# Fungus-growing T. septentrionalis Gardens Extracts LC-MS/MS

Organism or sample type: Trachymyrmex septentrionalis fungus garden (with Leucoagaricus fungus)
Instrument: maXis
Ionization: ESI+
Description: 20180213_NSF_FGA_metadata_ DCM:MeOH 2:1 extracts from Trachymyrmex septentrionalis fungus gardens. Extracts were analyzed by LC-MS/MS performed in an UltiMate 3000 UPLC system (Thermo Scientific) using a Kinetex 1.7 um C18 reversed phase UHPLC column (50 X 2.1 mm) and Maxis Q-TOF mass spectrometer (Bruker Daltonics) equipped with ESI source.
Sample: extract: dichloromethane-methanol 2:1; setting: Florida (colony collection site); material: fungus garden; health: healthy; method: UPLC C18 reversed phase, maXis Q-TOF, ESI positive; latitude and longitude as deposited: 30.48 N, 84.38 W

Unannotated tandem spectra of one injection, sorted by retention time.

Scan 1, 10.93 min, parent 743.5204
{741.9991, 52} {741.5152, 86} {741.4788, 100} {675.4868, 45} {459.3798, 63} {345.1923, 48} {336.1999, 52} {288.1545, 44} {195.0044, 75} {132.1023, 64}

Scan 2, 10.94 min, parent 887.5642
{887.5629, 100} {885.5716, 14} {746.0027, 11} {609.1891, 9} {561.4730, 16} {559.0469, 11} {547.2719, 14} {475.1029, 10} {327.1929, 10} {220.1843, 10}

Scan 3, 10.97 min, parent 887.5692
{887.5717, 100} {827.5592, 12} {811.5507, 10} {781.6143, 9} {724.7769, 10} {577.2546, 7} {576.2690, 8} {541.4109, 8} {442.3139, 6} {195.0687, 7}

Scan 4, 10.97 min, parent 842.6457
{842.6472, 100} {840.6539, 27} {840.5824, 11} {731.5235, 13} {730.5340, 13} {676.4657, 9} {628.1089, 15} {570.8358, 9} {565.2377, 43} {554.2881, 10}

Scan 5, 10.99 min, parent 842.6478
{842.6466, 100} {840.6326, 32} {798.2132, 7} {731.5429, 6} {730.5270, 16} {650.9924, 6} {577.5103, 7} {565.2379, 14} {340.1722, 6} {235.0947, 7}

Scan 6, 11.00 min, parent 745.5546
{745.5573, 100} {743.5167, 12} {634.4290, 9} {633.4293, 54} {620.9163, 9} {610.8499, 8} {460.3415, 8} {429.1185, 10} {195.0064, 8} {124.9324, 8}

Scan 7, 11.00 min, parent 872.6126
{872.6138, 100} {870.5267, 17} {869.7468, 14} {806.5978, 16} {631.5114, 14} {592.2715, 14} {555.5716, 14} {539.2285, 17} {483.3543, 15} {186.9749, 16}

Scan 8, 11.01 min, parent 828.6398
{828.6432, 100} {575.4261, 22} {392.2881, 19} {391.2797, 48} {389.2217, 19} {378.2680, 20} {325.2318, 16} {256.2122, 15} {239.0645, 16} {218.1046, 18}

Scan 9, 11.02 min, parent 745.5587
{745.5580, 100} {743.5922, 2} {635.4375, 4} {634.4404, 8} {633.4343, 29} {591.5018, 2} {522.2963, 2} {521.3087, 5} {426.1205, 2} {217.1750, 2}

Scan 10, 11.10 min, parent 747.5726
{747.5663, 100} {745.5535, 31} {725.5197, 2} {636.4401, 4} {635.4449, 15} {634.4446, 2} {633.4232, 11} {523.3022, 2} {521.3046, 4} {505.2896, 3}

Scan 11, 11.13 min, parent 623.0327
{558.0134, 13} {540.0056, 100} {477.9838, 15} {475.9971, 12} {455.9893, 24} {413.9776, 11} {331.9529, 9} {329.9546, 14} {291.9344, 10} {226.9787, 8}

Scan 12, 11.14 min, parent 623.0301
{623.0364, 100} {558.0114, 30} {540.0132, 97} {477.9865, 32} {475.9986, 34} {415.9695, 14} {413.9800, 24} {393.9687, 16} {292.9262, 11} {290.9336, 14}

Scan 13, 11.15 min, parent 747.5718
{747.5732, 100} {745.5596, 58} {637.4468, 6} {636.4540, 12} {635.4457, 16} {634.4291, 5} {633.4314, 24} {523.3175, 6} {521.3180, 13} {409.1902, 6}

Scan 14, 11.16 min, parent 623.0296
{623.0312, 100} {558.0173, 22} {541.0090, 27} {540.0068, 92} {478.9928, 14} {477.9978, 18} {475.9937, 28} {455.9897, 16} {413.9782, 15} {393.9711, 21}

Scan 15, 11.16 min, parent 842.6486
{842.6484, 100} {840.6385, 34} {839.7022, 11} {734.5139, 14} {650.9533, 11} {618.4506, 11} {487.2858, 13} {455.0674, 15} {386.1922, 12} {316.2342, 14}

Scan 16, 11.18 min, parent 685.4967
{682.5667, 10} {682.2696, 12} {619.5917, 12} {619.5030, 14} {618.5089, 37} {617.5137, 100} {617.3005, 9} {327.2077, 10} {217.0826, 11} {145.0207, 12}

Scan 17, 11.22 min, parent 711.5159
{709.1710, 19} {663.4612, 13} {644.6427, 13} {644.5242, 84} {643.5244, 100} {617.4488, 13} {440.1073, 16} {401.2695, 13} {337.3376, 14} {158.9612, 12}

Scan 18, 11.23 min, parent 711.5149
{645.5305, 17} {644.5347, 31} {643.5264, 100} {641.5085, 6} {608.3133, 6} {495.2111, 6} {484.3616, 7} {401.2572, 6} {337.3481, 6} {286.1989, 6}

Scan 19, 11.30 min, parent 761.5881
{761.5917, 100} {759.6332, 17} {759.5632, 17} {691.6002, 39} {690.6175, 15} {690.5797, 22} {650.4895, 20} {234.8251, 16} {199.1009, 15} {190.1244, 15}

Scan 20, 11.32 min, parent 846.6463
{846.6393, 100} {761.9375, 7} {737.6390, 6} {734.5149, 6} {604.4515, 6} {428.3740, 6} {263.2399, 6} {263.0841, 7} {223.9770, 6} {149.0503, 9}

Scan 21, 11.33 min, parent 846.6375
{846.6448, 100} {844.0652, 10} {843.5319, 5} {744.8375, 6} {721.2672, 6} {635.4321, 6} {604.4495, 8} {521.3245, 6} {492.3348, 5} {245.1933, 5}

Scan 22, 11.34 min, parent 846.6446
{846.6500, 100} {843.6667, 8} {779.6270, 6} {734.5109, 15} {674.5598, 7} {604.4369, 6} {547.3843, 6} {354.2629, 6} {281.1095, 8} {207.0199, 7}

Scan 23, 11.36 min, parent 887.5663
{887.5765, 100} {885.5505, 22} {827.5399, 24} {609.2842, 28} {609.2453, 20} {592.2888, 25} {531.2345, 21} {420.3178, 20} {291.0123, 25} {165.1282, 23}

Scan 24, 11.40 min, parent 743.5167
{743.5234, 100} {741.6424, 10} {680.4704, 11} {679.4625, 20} {674.5425, 14} {388.3263, 15} {373.2369, 9} {361.2708, 9} {271.0548, 16} {233.0804, 18}

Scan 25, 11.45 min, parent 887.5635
{887.5608, 46} {885.5494, 43} {885.4688, 16} {608.2534, 52} {607.2553, 98} {606.2432, 43} {601.5162, 18} {579.2556, 20} {548.2453, 50} {547.2318, 100}

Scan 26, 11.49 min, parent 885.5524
{885.5624, 85} {609.2747, 23} {608.2539, 49} {607.2541, 97} {606.2476, 49} {579.2642, 22} {575.2144, 11} {549.2336, 13} {548.2374, 52} {547.2324, 100}

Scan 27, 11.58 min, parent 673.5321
{673.5278, 100} {671.4448, 12} {670.3496, 12} {658.5547, 12} {640.9082, 13} {635.0770, 9} {513.1103, 8} {509.2251, 10} {217.1062, 12} {216.1760, 9}

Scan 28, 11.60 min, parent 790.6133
{790.6209, 8} {778.3146, 10} {724.6339, 16} {723.6343, 55} {722.6312, 100} {518.9839, 8} {402.2530, 9} {301.2155, 10} {245.0405, 8} {226.9543, 8}

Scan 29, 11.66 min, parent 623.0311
{623.0366, 100} {557.9727, 13} {540.0104, 83} {539.9441, 13} {477.9920, 21} {475.9918, 18} {415.9684, 14} {413.9805, 22} {393.9652, 19} {311.9449, 15}

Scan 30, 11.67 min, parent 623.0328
{623.0272, 88} {558.0222, 34} {540.0093, 100} {477.9972, 72} {475.9897, 19} {455.9919, 44} {415.9808, 30} {393.9739, 52} {333.9598, 23} {331.9568, 29}

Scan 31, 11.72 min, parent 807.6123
{807.6080, 100} {805.6608, 18} {804.6912, 33} {804.6383, 21} {803.6716, 22} {740.5522, 15} {623.4876, 24} {527.3698, 26} {434.3315, 16} {207.0996, 26}

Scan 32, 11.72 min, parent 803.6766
{803.6789, 100} {737.5359, 17} {734.6627, 16} {602.5463, 14} {464.9742, 13} {433.0163, 15} {415.9408, 12} {401.2711, 13} {371.2558, 15} {190.9732, 16}

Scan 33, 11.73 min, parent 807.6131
{807.6100, 100} {805.6749, 14} {804.6819, 32} {803.6838, 21} {803.6353, 11} {782.8802, 16} {527.3848, 33} {525.3554, 27} {505.3940, 14} {207.1157, 27}

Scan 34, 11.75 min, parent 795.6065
{792.0065, 95} {729.6125, 100} {711.0177, 59} {706.3439, 54} {515.3696, 70} {513.3626, 52} {491.3653, 57} {491.3019, 54} {467.7664, 70} {195.1003, 62}

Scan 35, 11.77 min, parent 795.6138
{795.6132, 100} {793.5263, 11} {624.5016, 10} {623.5012, 17} {601.5167, 16} {516.3934, 17} {494.4286, 10} {493.3784, 14} {286.1861, 11} {193.0789, 13}

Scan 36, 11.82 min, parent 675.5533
{675.5488, 100} {609.2682, 13} {606.2941, 13} {586.9689, 13} {578.0020, 15} {563.4258, 19} {391.1611, 15} {295.1096, 15} {117.9439, 16} {115.0149, 15}

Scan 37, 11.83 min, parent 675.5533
{675.5473, 100} {667.3477, 9} {652.7145, 11} {629.3875, 10} {564.4186, 11} {563.4348, 12} {451.3075, 9} {392.0585, 16} {379.2132, 9} {277.1807, 8}

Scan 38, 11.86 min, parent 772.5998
{750.5750, 16} {705.6220, 58} {705.5800, 36} {704.6140, 100} {704.5678, 28} {397.0112, 14} {355.0663, 15} {337.2739, 16} {199.1481, 15} {183.1219, 13}

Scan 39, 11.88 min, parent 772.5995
{706.6129, 10} {705.6189, 50} {704.6205, 100} {689.5674, 10} {561.3237, 11} {460.7975, 14} {421.9587, 9} {395.0420, 9} {232.0836, 9} {221.0864, 12}

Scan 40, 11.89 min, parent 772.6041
{770.6313, 11} {742.0007, 9} {741.4893, 9} {735.8217, 9} {725.1918, 13} {706.6243, 11} {705.6288, 26} {704.6182, 100} {565.5594, 10} {491.0995, 8}

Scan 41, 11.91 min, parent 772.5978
{769.3338, 15} {705.6203, 22} {704.6204, 100} {574.3961, 13} {430.3913, 15} {319.1841, 11} {241.1604, 12} {229.1953, 14} {221.0855, 12} {174.9515, 13}

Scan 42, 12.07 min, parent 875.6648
{875.6548, 100} {873.6469, 21} {873.1538, 15} {872.1660, 18} {830.4864, 14} {622.0149, 13} {516.8522, 18} {443.0768, 12} {286.9888, 14} {109.0997, 19}

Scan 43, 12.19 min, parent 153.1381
{153.1372, 100} {137.1056, 17} {135.0882, 26} {123.0794, 11} {122.0774, 10}

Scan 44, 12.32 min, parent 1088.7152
{775.1089, 22} {667.6522, 23} {666.6387, 100} {538.5007, 15} {500.9595, 18} {463.9775, 15} {459.7170, 18} {300.2530, 16} {271.8885, 18} {162.0110, 17}

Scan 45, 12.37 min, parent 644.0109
{644.0173, 100} {640.8953, 19} {587.9443, 14} {558.3062, 16} {511.1772, 15} {510.8218, 14} {445.3208, 14} {242.9002, 16} {225.8740, 19} {194.0638, 14}

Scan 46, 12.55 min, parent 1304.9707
{1304.9794, 24} {713.9555, 25} {712.9609, 7} {711.9496, 54} {703.9584, 39} {702.9508, 18} {701.9576, 100} {683.9533, 14} {622.0322, 8} {246.8677, 9}

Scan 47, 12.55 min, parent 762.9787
{740.9716, 12} {739.9689, 22} {721.9511, 30} {705.9851, 9} {695.9695, 32} {678.9572, 15} {677.9589, 100} {602.0209, 52} {540.0143, 13} {214.9177, 17}

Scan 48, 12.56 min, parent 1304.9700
{1304.9736, 25} {713.9562, 14} {711.9558, 27} {705.9764, 7} {704.9585, 12} {703.9573, 50} {701.9645, 100} {685.9496, 15} {683.9604, 11} {246.8629, 11}

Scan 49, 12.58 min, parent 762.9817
{739.9661, 22} {722.9545, 17} {721.9569, 38} {695.9670, 43} {679.9603, 18} {678.9669, 13} {677.9680, 100} {603.0268, 11} {602.0220, 26} {540.0057, 14}

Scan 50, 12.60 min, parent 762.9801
{739.9592, 17} {721.9567, 55} {695.9741, 45} {693.9500, 10} {678.9467, 10} {677.9670, 100} {675.9672, 12} {602.0197, 42} {540.0047, 17} {191.9542, 10}

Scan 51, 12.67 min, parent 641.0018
{631.0005, 18} {617.3425, 23} {605.0226, 18} {602.0189, 100} {582.0148, 29} {542.0032, 18} {492.7361, 22} {462.9683, 19} {344.3312, 21} {284.9190, 18}

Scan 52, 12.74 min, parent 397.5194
{373.9689, 17} {338.9905, 21} {327.9810, 11} {318.9777, 11} {316.9845, 20} {308.9764, 20} {306.9800, 12} {287.9489, 12} {133.9673, 21} {115.9599, 100}

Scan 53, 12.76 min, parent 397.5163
{373.9637, 16} {346.9940, 11} {308.9684, 10} {307.9815, 22} {295.9840, 14} {277.9642, 14} {256.9669, 9} {133.9673, 28} {115.9583, 100} {113.9643, 22}

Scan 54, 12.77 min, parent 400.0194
{393.9788, 17} {375.9607, 12} {373.9618, 8} {331.9531, 14} {307.9751, 9} {289.9456, 20} {247.9324, 14} {133.9688, 46} {115.9600, 100} {113.9611, 9}

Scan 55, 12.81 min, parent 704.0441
{678.9813, 14} {675.5687, 12} {659.0034, 15} {644.0117, 100} {622.0258, 18} {602.0287, 24} {542.6365, 12} {540.0001, 11} {487.2503, 14} {360.7584, 16}

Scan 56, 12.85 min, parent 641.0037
{622.0274, 38} {606.9774, 19} {604.0253, 23} {603.0118, 29} {602.0228, 100} {601.9551, 16} {582.0364, 24} {540.0211, 20} {458.0273, 16} {457.0059, 18}

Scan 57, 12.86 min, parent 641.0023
{640.9950, 47} {617.6793, 21} {603.0251, 20} {602.0287, 100} {588.0749, 27} {582.0250, 26} {540.0121, 25} {520.7278, 18} {502.8536, 18} {321.0023, 18}

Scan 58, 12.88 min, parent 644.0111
{644.0070, 100} {602.0187, 28} {521.9423, 10} {521.0058, 16} {483.7389, 8} {455.9920, 9} {373.9775, 9} {310.9407, 11} {268.8775, 9} {229.8974, 9}

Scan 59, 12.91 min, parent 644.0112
{644.0090, 100} {642.0012, 12} {603.0305, 17} {602.0182, 66} {540.0050, 13} {362.8373, 10} {362.7788, 11} {302.8192, 10} {269.9380, 11} {202.8006, 13}

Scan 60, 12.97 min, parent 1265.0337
{785.8649, 7} {779.4744, 9} {756.5333, 7} {722.9330, 8} {645.0201, 11} {644.0074, 100} {623.0231, 11} {622.0148, 8} {519.6771, 9} {359.0435, 12}

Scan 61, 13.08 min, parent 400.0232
{373.9712, 31} {355.9522, 22} {331.9534, 28} {316.9835, 20} {308.9814, 37} {290.9280, 24} {265.9625, 27} {236.8846, 24} {133.9728, 59} {115.9594, 100}

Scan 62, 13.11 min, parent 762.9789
{739.9534, 17} {721.9526, 58} {695.9940, 22} {693.9918, 11} {678.9579, 35} {677.9647, 100} {675.9642, 14} {622.0323, 14} {602.0198, 30} {518.0066, 10}

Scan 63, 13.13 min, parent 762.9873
{721.9440, 51} {696.9865, 25} {695.9740, 24} {679.9737, 13} {678.9673, 22} {677.9619, 100} {675.9669, 12} {622.0360, 20} {602.0292, 46} {540.0199, 16}

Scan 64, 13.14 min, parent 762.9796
{739.9562, 24} {721.9504, 100} {719.9539, 16} {696.9737, 18} {695.9735, 48} {677.9601, 96} {622.0370, 14} {602.0312, 30} {540.0075, 19} {519.9932, 14}

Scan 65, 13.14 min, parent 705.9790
{685.9722, 18} {645.9647, 11} {645.0096, 13} {644.0016, 100} {610.7802, 11} {602.0228, 20} {583.0043, 11} {400.8097, 12} {354.8508, 10} {186.9690, 15}

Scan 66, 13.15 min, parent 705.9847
{705.9882, 44} {644.0085, 100} {602.1282, 14} {602.0216, 26} {535.9745, 12} {535.9436, 12} {518.7720, 12} {368.9869, 15} {294.0284, 15} {168.9879, 14}

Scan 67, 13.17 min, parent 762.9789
{740.9622, 23} {739.9603, 18} {723.0344, 16} {721.9484, 80} {705.9831, 16} {695.9691, 66} {677.9615, 100} {603.0164, 14} {602.0291, 31} {540.0179, 15}

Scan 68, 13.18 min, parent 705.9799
{705.9824, 45} {687.9912, 8} {685.9780, 12} {645.0172, 12} {644.0085, 100} {643.9469, 12} {602.0203, 50} {572.0433, 10} {562.0469, 8} {393.9706, 10}

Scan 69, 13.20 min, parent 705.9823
{705.9843, 88} {645.0168, 28} {644.9845, 15} {644.0112, 100} {639.0754, 20} {622.0267, 54} {604.8440, 17} {603.0186, 15} {602.0244, 52} {582.0044, 15}

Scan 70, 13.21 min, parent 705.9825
{705.9831, 35} {645.0002, 30} {644.0154, 100} {637.9767, 12} {630.9935, 12} {602.0228, 36} {540.0121, 14} {393.9690, 13} {378.0819, 13} {315.0042, 12}

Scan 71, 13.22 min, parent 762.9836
{739.9731, 25} {721.9542, 49} {695.9673, 50} {678.9736, 22} {677.9664, 100} {622.0377, 34} {602.0242, 54} {518.0009, 20} {485.9392, 15} {455.9857, 20}

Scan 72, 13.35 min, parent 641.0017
{603.1028, 14} {603.0294, 13} {602.0174, 100} {533.9683, 11} {518.0013, 17} {512.7284, 12} {444.8923, 15} {414.9657, 10} {380.8301, 12} {319.9875, 11}

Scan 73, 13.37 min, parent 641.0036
{641.0014, 15} {603.0259, 19} {602.0807, 16} {602.0204, 100} {601.9613, 10} {562.0374, 6} {558.0002, 6} {543.6478, 6} {531.1637, 7} {456.9979, 7}

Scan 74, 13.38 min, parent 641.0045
{641.0019, 100} {603.0456, 45} {602.9719, 34} {602.1234, 36} {602.0090, 77} {556.7484, 36} {539.9895, 81} {526.8707, 36} {523.0097, 51} {372.1251, 37}

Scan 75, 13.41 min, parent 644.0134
{644.0159, 100} {602.0234, 65} {582.0284, 17} {499.8467, 19} {413.9836, 13} {374.0009, 17} {363.0604, 17} {321.9211, 22} {307.8761, 15} {269.9153, 20}

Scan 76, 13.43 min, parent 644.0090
{644.0065, 100} {639.9507, 13} {603.0294, 13} {602.0347, 36} {540.0238, 12} {537.9971, 16} {517.9893, 9} {498.0069, 15} {320.9963, 11} {103.0051, 11}

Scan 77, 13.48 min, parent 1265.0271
{1101.3853, 7} {861.8513, 7} {645.0178, 28} {644.0944, 12} {644.0112, 100} {643.9396, 9} {628.9748, 10} {624.0190, 8} {622.0281, 10} {413.2677, 7}

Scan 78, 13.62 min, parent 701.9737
{685.9751, 8} {657.9797, 10} {644.0128, 100} {632.0047, 11} {602.9999, 9} {602.0320, 40} {582.0029, 11} {557.9568, 8} {509.9426, 12} {220.9344, 12}

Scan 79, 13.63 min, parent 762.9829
{739.9673, 18} {721.9470, 59} {705.9738, 25} {695.9696, 64} {677.9670, 100} {675.9810, 19} {622.0233, 22} {603.0296, 21} {602.0255, 28} {540.0002, 44}

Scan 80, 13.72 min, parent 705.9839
{705.9833, 88} {685.9780, 16} {645.0132, 32} {644.0132, 100} {602.0271, 69} {582.0217, 23} {520.0059, 12} {518.0170, 18} {292.9020, 15} {273.0015, 14}

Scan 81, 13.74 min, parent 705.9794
{705.9750, 100} {685.9790, 19} {645.0051, 18} {644.0134, 80} {623.0386, 17} {622.0302, 34} {602.0284, 61} {517.9941, 19} {282.9027, 19} {199.9387, 15}

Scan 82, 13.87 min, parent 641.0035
{603.0311, 23} {602.0261, 100} {591.6276, 6} {582.0475, 7} {582.0093, 12} {562.9855, 8} {540.0107, 12} {476.7542, 7} {336.9450, 8} {330.9990, 10}

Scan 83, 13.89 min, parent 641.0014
{641.0035, 12} {603.0125, 33} {602.0240, 100} {583.0114, 10} {582.0251, 11} {564.0439, 13} {562.0145, 11} {544.0067, 10} {540.0151, 31} {538.0096, 9}

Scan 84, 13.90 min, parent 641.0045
{641.0016, 26} {603.0245, 17} {602.0217, 100} {601.9370, 10} {601.8723, 10} {582.0164, 14} {512.9430, 11} {467.1669, 10} {331.2208, 10} {259.9803, 11}

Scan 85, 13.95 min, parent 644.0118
{644.0088, 100} {603.0231, 8} {602.0309, 28} {601.9874, 15} {542.0079, 7} {540.0107, 9} {431.9362, 6} {372.9765, 8} {188.9886, 7} {188.0123, 8}

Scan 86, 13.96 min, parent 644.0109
{644.0061, 100} {602.0314, 60} {601.9135, 11} {582.0919, 9} {582.0197, 9} {563.0205, 9} {546.1165, 10} {289.9429, 9} {248.9782, 10} {149.9554, 14}

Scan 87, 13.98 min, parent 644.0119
{644.0105, 100} {639.9793, 13} {602.0981, 18} {602.0219, 62} {582.0057, 31} {538.0334, 13} {488.7582, 13} {455.9874, 16} {290.0175, 13} {280.9702, 11}

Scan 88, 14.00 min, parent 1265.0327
{1075.5385, 7} {975.8100, 7} {942.8167, 6} {808.4055, 5} {645.0221, 10} {644.0048, 100} {641.1146, 10} {622.0328, 10} {603.1128, 5} {546.9116, 6}
